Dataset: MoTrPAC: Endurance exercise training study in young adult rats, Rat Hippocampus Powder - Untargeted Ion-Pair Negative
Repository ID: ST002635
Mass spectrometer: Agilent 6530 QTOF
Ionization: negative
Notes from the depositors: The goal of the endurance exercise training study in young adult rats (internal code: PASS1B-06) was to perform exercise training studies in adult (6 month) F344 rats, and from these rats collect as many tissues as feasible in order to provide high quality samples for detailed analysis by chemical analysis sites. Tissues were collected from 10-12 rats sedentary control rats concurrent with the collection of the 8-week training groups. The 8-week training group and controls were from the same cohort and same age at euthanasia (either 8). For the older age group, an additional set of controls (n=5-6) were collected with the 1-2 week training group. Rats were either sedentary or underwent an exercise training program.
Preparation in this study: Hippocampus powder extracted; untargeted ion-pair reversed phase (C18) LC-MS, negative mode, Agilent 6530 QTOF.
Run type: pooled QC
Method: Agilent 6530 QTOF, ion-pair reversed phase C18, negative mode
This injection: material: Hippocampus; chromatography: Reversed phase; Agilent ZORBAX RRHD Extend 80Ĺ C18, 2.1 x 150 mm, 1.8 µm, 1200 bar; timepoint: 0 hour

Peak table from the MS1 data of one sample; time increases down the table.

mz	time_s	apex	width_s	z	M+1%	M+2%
700.923	12	6.8e2	10	-	-	-
556.969	13	9.9e2	16	-	-	-
628.870	13	7.1e2	16	-	-	-
614.919	15	6.8e2	7	-	-	-
596.954	16	7.2e2	7	-	-	-
618.929	21	7.4e2	10	-	-	-
696.923	24	8.0e2	20	-	-	-
612.901	24	7.3e2	15	-	-	-
474.968	26	6.6e2	7	-	-	-
610.901	28	8.9e2	8	-	-	-
214.181	28	7.7e2	6	-	-	-
480.986	28	7.5e2	10	-	-	-
614.922	29	1.1e3	10	-	-	-
658.942	29	8.3e2	35	-	-	-
576.937	32	8.1e2	36	-	-	-
616.917	34	7.8e2	17	-	-	-
611.141	36	7.2e2	23	-	-	-
596.950	36	6.9e2	15	-	-	-
522.975	36	6.6e2	12	-	-	-
558.963	37	7.7e2	12	-	-	-
546.988	37	6.9e2	10	-	-	-
59.014	37	6.6e2	7	-	-	-
640.957	38	7.5e2	13	-	-	-
474.967	39	6.8e2	13	-	-	-
498.984	40	1.2e3	19	-	-	-
538.995	40	7.3e2	34	-	-	-
698.928	40	7.1e2	33	-	-	-
574.956	42	8.2e2	18	-	-	-
638.967	42	6.6e2	7	-	-	-
1033.990	43	1.7e3	3	-	-	-
1062.017	44	1.8e3	6	-	-	-
1155.981	44	1.5e3	4	-	-	-
965.999	44	1.4e3	7	-	-	-
1051.947	44	1.3e3	8	-	-	-
1079.943	44	1.2e3	4	1	70	-
1035.939	44	7.2e2	4	-	-	-
1157.977	44	6.9e2	7	-	-	-
700.919	46	7.0e2	13	-	-	-
580.985	48	1.4e3	14	-	-	-
734.920	48	8.7e2	13	-	-	-
596.960	48	6.9e2	5	-	-	-
656.948	50	7.7e2	21	-	-	-
604.976	50	7.2e2	7	-	-	-
634.882	51	9.5e2	29	-	-	-
574.946	51	6.7e2	6	-	-	-
422.998	53	8.6e2	25	-	-	-
534.914	54	7.6e2	7	-	-	-
734.908	54	6.8e2	8	-	-	-
116.929	57	1.3e3	12	-	-	-
620.996	59	3.0e3	3	-	-	-
924.950	59	2.0e3	4	-	-	-
922.943	60	3.6e3	4	-	-	-
660.961	60	3.5e3	4	-	-	-
676.936	60	3.3e3	5	-	-	-
824.964	60	3.2e3	4	-	-	-
465.008	60	2.5e3	6	-	-	-
644.986	60	2.0e3	4	-	-	-
1176.876	60	1.9e3	5	-	-	-
940.924	60	1.8e3	5	-	-	-
562.984	60	1.7e3	7	-	-	-
1103.917	60	1.6e3	5	-	-	-
774.916	61	3.3e3	5	-	-	-
700.934	61	2.8e3	5	-	-	-
480.983	61	2.6e3	6	-	-	-
722.949	61	1.3e3	6	-	-	-
1150.912	64	1.7e3	9	-	-	-
1050.941	65	3.1e3	8	-	-	-
758.984	65	2.7e3	6	-	-	-
354.964	65	2.7e3	5	-	-	-
1100.987	65	2.7e3	6	-	-	-
1190.948	65	1.9e3	10	-	-	-
831.038	65	1.8e3	6	-	-	-
928.885	66	3.0e3	5	-	-	-
1074.435	66	2.8e3	4	-	-	-
1122.427	66	2.7e3	6	-	-	-
1114.438	66	2.6e3	5	-	-	-
1131.963	66	2.5e3	6	-	-	-
1058.459	66	2.4e3	4	-	-	-
1049.960	66	2.4e3	6	-	-	-
945.998	66	2.3e3	7	1	82	-
1082.972	66	2.2e3	5	-	-	-
1165.426	66	2.1e3	8	-	-	-
813.056	66	2.0e3	7	-	-	-
1179.413	66	1.9e3	5	-	-	-
1017.953	66	1.6e3	5	-	-	-
963.048	66	1.5e3	6	-	-	-
881.042	66	1.5e3	6	-	-	-
844.879	67	3.6e3	6	-	-	-
634.940	67	3.6e3	6	-	-	-
550.931	67	3.6e3	6	-	-	-
1015.954	67	3.5e3	6	2	69	-
1039.916	67	3.5e3	4	-	-	-
618.964	67	3.4e3	6	-	-	-
1155.437	67	3.3e3	6	-	-	-
1091.029	67	3.3e3	7	-	-	-
452.949	67	3.3e3	4	-	-	-
159.001	67	2.6e3	6	-	-	-
940.861	67	2.6e3	6	-	-	-
1148.451	67	2.6e3	6	-	-	-
967.959	67	2.6e3	6	-	-	-
